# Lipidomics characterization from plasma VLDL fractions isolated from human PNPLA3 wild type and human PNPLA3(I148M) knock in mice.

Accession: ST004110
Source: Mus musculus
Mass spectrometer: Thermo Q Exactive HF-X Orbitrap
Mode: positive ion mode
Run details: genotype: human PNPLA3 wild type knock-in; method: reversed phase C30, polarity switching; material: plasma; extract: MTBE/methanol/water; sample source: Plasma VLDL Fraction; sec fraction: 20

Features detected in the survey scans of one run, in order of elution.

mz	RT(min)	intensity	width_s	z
257.161	20.64	2.2e5	131	-
279.182	20.64	2.2e5	11	-
266.196	20.64	1.9e5	12	-
213.171	20.64	1.8e5	5	-
337.234	20.64	1.8e5	5	-
453.398	20.64	1.6e5	6	-
953.756	20.66	5.5e5	6	-
943.717	20.66	4.2e5	8	1
230.691	20.66	3.6e5	10	-
241.096	20.66	3.3e5	25	-
679.635	20.66	2.8e5	58	-
230.699	20.66	2.8e5	4	-
388.254	20.66	2.6e5	84	-
269.197	20.66	2.5e5	81	-
219.145	20.66	2.3e5	17	-
221.176	20.66	2.2e5	14	-
751.633	20.66	2.0e5	10	-
217.120	20.66	1.9e5	8	-
321.264	20.66	1.8e5	11	-
408.332	20.66	1.8e5	5	-
210.099	20.66	1.5e5	6	-
288.253	20.67	2.4e5	48	-
224.188	20.69	5.1e5	7	-
964.814	20.69	4.0e5	7	-
224.195	20.69	4.0e5	9	-
224.439	20.69	3.6e5	7	-
963.814	20.69	3.4e5	6	-
952.802	20.69	2.8e5	6	-
224.445	20.69	2.6e5	6	-
261.196	20.69	1.8e5	10	-
1020.843	20.70	3.6e5	5	-
976.818	20.70	3.0e5	5	-
954.760	20.70	2.7e5	10	-
535.502	20.70	2.0e5	16	-
230.949	20.70	1.8e5	6	-
998.817	20.71	5.3e5	12	1
617.635	20.71	4.0e5	29	-
393.333	20.71	3.7e5	63	-
542.427	20.71	3.2e5	7	-
455.378	20.71	3.1e5	87	-
364.342	20.71	3.1e5	272	-
283.213	20.71	2.5e5	58	-
269.161	20.71	2.5e5	12	-
668.618	20.71	2.3e5	5	-
265.091	20.73	3.8e5	56	-
339.052	20.73	3.7e5	60	-
280.097	20.73	3.4e5	26	-
231.159	20.73	3.3e5	160	-
393.320	20.73	3.1e5	238	-
246.120	20.73	3.0e5	37	-
768.709	20.73	2.9e5	6	-
215.176	20.73	2.6e5	25	-
673.697	20.73	2.6e5	21	-
282.117	20.73	2.4e5	19	-
293.270	20.73	2.3e5	109	-
240.145	20.73	2.2e5	11	-
209.165	20.73	2.0e5	8	-
996.801	20.74	3.6e5	4	-
265.166	20.74	2.4e5	137	-
265.202	20.74	1.9e5	6	-
248.187	20.74	1.8e5	6	-
245.136	20.74	1.5e5	11	-
211.690	20.76	5.2e5	5	-
219.086	20.76	2.9e5	102	-
291.254	20.76	2.5e5	8	-
239.080	20.76	2.4e5	183	-
313.117	20.76	1.7e5	6	-
211.935	20.77	4.1e5	5	-
549.487	20.77	3.7e5	6	-
211.941	20.77	2.9e5	4	-
411.351	20.79	6.2e5	295	-
747.524	20.79	5.5e5	60	-
260.135	20.79	3.5e5	46	-
953.820	20.80	5.0e5	10	-
746.661	20.80	4.2e5	10	-
300.202	20.80	3.9e5	81	-
409.255	20.80	3.8e5	53	-
954.812	20.82	5.3e5	7	1
261.131	20.82	4.6e5	247	-
752.521	20.82	4.5e5	60	-
354.337	20.82	3.7e5	30	-
209.154	20.82	3.7e5	48	-
269.172	20.82	3.2e5	77	-
290.234	20.82	3.2e5	24	-
408.332	20.82	3.0e5	10	-
301.487	20.82	2.7e5	7	-
231.093	20.83	4.2e5	20	-
661.661	20.83	4.1e5	49	1
227.175	20.83	3.7e5	150	-
319.284	20.83	3.5e5	19	-
717.724	20.83	3.4e5	24	-
211.181	20.83	3.3e5	67	-
241.129	20.83	3.2e5	26	-
266.148	20.83	2.0e5	21	-
363.310	20.85	4.2e5	27	-
283.176	20.85	3.7e5	160	-
213.087	20.85	3.6e5	22	-
353.155	20.85	3.5e5	135	-
686.657	20.85	3.3e5	20	-
510.404	20.85	3.3e5	30	-
259.140	20.85	3.2e5	114	-
243.156	20.85	2.9e5	23	-
248.135	20.85	2.6e5	140	-
231.135	20.85	2.5e5	25	-
474.390	20.86	5.4e5	101	-
483.409	20.86	5.1e5	22	-
873.241	20.86	4.1e5	4	-
269.160	20.86	3.7e5	7	-
254.125	20.86	3.6e5	57	-
415.211	20.86	3.4e5	27	-
339.139	20.86	3.3e5	20	-
713.656	20.86	2.7e5	47	-
240.171	20.86	2.7e5	11	-
255.218	20.86	2.2e5	13	-
589.603	20.87	6.1e5	15	-
277.238	20.87	5.3e5	21	-
267.218	20.87	4.0e5	17	-
224.176	20.87	3.9e5	47	-
315.178	20.87	3.4e5	516	-
338.217	20.87	3.3e5	10	-
351.330	20.87	3.0e5	29	-
268.176	20.87	2.8e5	16	-
964.909	20.89	3.8e5	6	-
223.192	20.89	3.6e5	25	-
991.770	20.89	3.4e5	15	-
561.572	20.89	2.9e5	16	-
226.130	20.89	2.8e5	23	-
309.131	20.89	2.2e5	15	-
251.112	20.90	5.8e5	157	-
439.383	20.90	5.6e5	185	-
373.183	20.90	3.2e5	5	-
207.085	20.90	3.0e5	15	-
237.196	20.90	3.0e5	12	-
323.146	20.90	2.9e5	9	-
415.303	20.90	2.6e5	14	-
311.208	20.90	2.5e5	6	-
325.162	20.90	2.5e5	13	-
240.145	20.90	2.4e5	11	-
215.176	20.90	2.3e5	7	-
240.153	20.90	2.2e5	6	-
619.596	20.92	4.0e5	17	-
297.122	20.92	3.6e5	160	-
344.228	20.92	3.4e5	71	-
241.202	20.92	3.1e5	106	-
283.225	20.92	2.7e5	16	-
390.298	20.92	2.3e5	14	-
466.377	20.92	1.8e5	5	-
362.151	20.93	4.8e5	398	-
990.829	20.93	4.3e5	5	1
577.518	20.93	4.2e5	7	-
746.660	20.93	4.2e5	7	-
374.303	20.93	3.8e5	16	-
989.828	20.93	3.3e5	4	-
248.045	20.93	3.3e5	37	-
204.117	20.93	2.9e5	18	-
455.378	20.93	2.9e5	18	-
269.065	20.93	2.7e5	16	-
681.484	20.93	2.6e5	14	-
272.970	20.93	2.5e5	14	-
1001.833	20.93	2.5e5	4	-
325.198	20.93	1.9e5	14	-
230.699	20.95	6.1e5	5	-
774.693	20.95	5.7e5	40	-
230.942	20.95	5.7e5	5	-
257.124	20.95	5.4e5	272	-
978.817	20.95	4.3e5	4	-
230.949	20.95	3.7e5	5	-
328.254	20.95	3.6e5	18	-
739.574	20.95	3.1e5	13	-
235.130	20.95	2.9e5	8	-
260.135	20.95	2.8e5	13	-
265.166	20.95	2.8e5	14	-
256.176	20.95	2.6e5	15	-
212.159	20.95	2.4e5	9	-
702.537	20.95	2.2e5	11	-
219.145	20.95	1.9e5	11	-
254.094	20.96	4.9e5	13	-
331.113	20.96	3.5e5	135	-
705.586	20.96	3.4e5	8	-
213.110	20.96	2.9e5	11	-
658.510	20.96	2.8e5	17	-
717.614	20.96	2.4e5	13	-
673.697	20.96	2.3e5	15	-
204.159	20.96	2.3e5	11	-
438.228	20.96	2.0e5	8	-
244.140	20.96	1.9e5	3	-
237.096	20.98	4.2e5	21	-
392.314	20.98	3.8e5	14	-
365.136	20.98	2.8e5	10	-
255.085	20.98	2.6e5	9	-
276.119	20.98	2.5e5	12	-
253.141	20.99	4.8e5	50	-
782.724	20.99	3.2e5	11	-
277.141	20.99	2.9e5	15	-
289.162	20.99	2.4e5	15	-
1045.857	20.99	2.1e5	4	-
690.697	20.99	2.1e5	13	-
918.797	20.99	2.0e5	4	-
551.241	20.99	1.8e5	11	-
891.742	21.01	5.7e5	10	1
